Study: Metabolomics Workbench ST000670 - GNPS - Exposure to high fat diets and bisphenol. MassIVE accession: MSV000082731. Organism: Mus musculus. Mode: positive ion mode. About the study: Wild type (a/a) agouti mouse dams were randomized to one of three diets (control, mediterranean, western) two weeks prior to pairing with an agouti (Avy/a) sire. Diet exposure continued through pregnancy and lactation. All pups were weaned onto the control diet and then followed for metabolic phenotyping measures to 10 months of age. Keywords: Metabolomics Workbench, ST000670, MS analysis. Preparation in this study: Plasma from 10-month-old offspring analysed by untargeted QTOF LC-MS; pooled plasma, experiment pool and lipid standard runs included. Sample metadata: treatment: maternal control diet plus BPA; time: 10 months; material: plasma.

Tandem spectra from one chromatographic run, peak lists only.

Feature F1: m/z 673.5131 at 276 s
strong (>30%): 184.0730 394.2986 436.3100
medium (5-30%): 149.0224 338.3406 391.2859 412.3091 436.3411 454.3597 496.3703
weak (<5%): 125.0009 167.0332 279.1584 336.1163 376.2877 392.2871 392.3015 419.1694 436.4031 454.3173 628.4174 655.5072

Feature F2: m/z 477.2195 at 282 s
strong (>30%): 417.1595
medium (5-30%): 215.1427 223.0519 271.2061 279.1139 305.0344 335.1771 361.0961
weak (<5%): 57.0728 147.1166 159.0805 193.0409 213.1629 229.0011 241.0627 243.1727 477.2155

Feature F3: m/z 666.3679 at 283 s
strong (>30%): 621.3115 666.3687
medium (5-30%): 509.1857 565.2487 643.2930
weak (<5%): 223.0517 271.2061 279.1140 335.1774 433.1544 453.1222

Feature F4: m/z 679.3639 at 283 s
strong (>30%): 679.3646
medium (5-30%): 59.0627 621.3110 666.3690
weak (<5%): 223.0530 279.1156 335.1750 433.1565 453.1243 509.1848 565.2502 677.1841

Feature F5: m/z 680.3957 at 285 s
strong (>30%): 621.3092 622.3126 667.3703
medium (5-30%): 59.0631 335.1770 453.1214 509.1851 510.1911 565.2471 566.2502
weak (<5%): 60.0833 223.0528 271.2072 279.1168 433.1554

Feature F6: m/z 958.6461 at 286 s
strong (>30%): 621.3103 680.3657 958.6430
medium (5-30%): 509.1860 565.2462
weak (<5%): 271.2058 279.1138 335.1783 453.1243 622.3146

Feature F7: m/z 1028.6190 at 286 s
strong (>30%): 621.3101
medium (5-30%): 509.1861 565.2484 638.3362 958.6436 1028.6127
weak (<5%): 335.1749 391.2845 681.3647

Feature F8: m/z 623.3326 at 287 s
strong (>30%): 510.1878 511.1914 567.2540 594.4482
medium (5-30%): 223.0513 224.0550 271.2058 272.2087 273.2125 279.1143 280.1176 281.1206 335.1768 336.1804 337.1833 453.1227 454.1251 455.1280 509.1848 566.2495
weak (<5%): 225.0575 434.1572

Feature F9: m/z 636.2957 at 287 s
strong (>30%): 623.3149
medium (5-30%): 223.0513 454.1250 455.1293 510.1880 511.1899 567.2529
weak (<5%): 224.0561 225.0593 272.2090 273.2076 279.1151 280.1187 281.1213 336.1821 337.1848 398.0640 435.1590 509.1844 566.2513 621.3076 622.3079

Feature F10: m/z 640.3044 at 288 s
strong (>30%): 623.3157
medium (5-30%): 510.1893 511.1922 567.2547 622.3138
weak (<5%): 223.0520 224.0551 271.2058 272.2092 279.1145 280.1183 281.1204 335.1769 336.1808 337.1838 454.1266 455.1290 509.1846 566.2516 621.3221

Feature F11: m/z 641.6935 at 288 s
strong (>30%): 624.3198
medium (5-30%): 511.1910 512.1933 567.2526 568.2557 623.3160
weak (<5%): 223.0508 224.0550 225.0569 272.2088 279.1142 280.1172 281.1206 336.1809 337.1833 454.1253 455.1278 456.1309 510.1887 566.2516 622.3221 625.3209

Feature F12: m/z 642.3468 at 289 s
strong (>30%): 624.3173 625.3222
medium (5-30%): 456.1308 511.1920 512.1918 513.1962 568.2565 569.2599 642.3486
weak (<5%): 224.0551 225.0572 272.2089 279.1153 280.1181 281.1193 336.1826 337.1842 338.1846 455.1248 510.1870 567.2531 623.3141
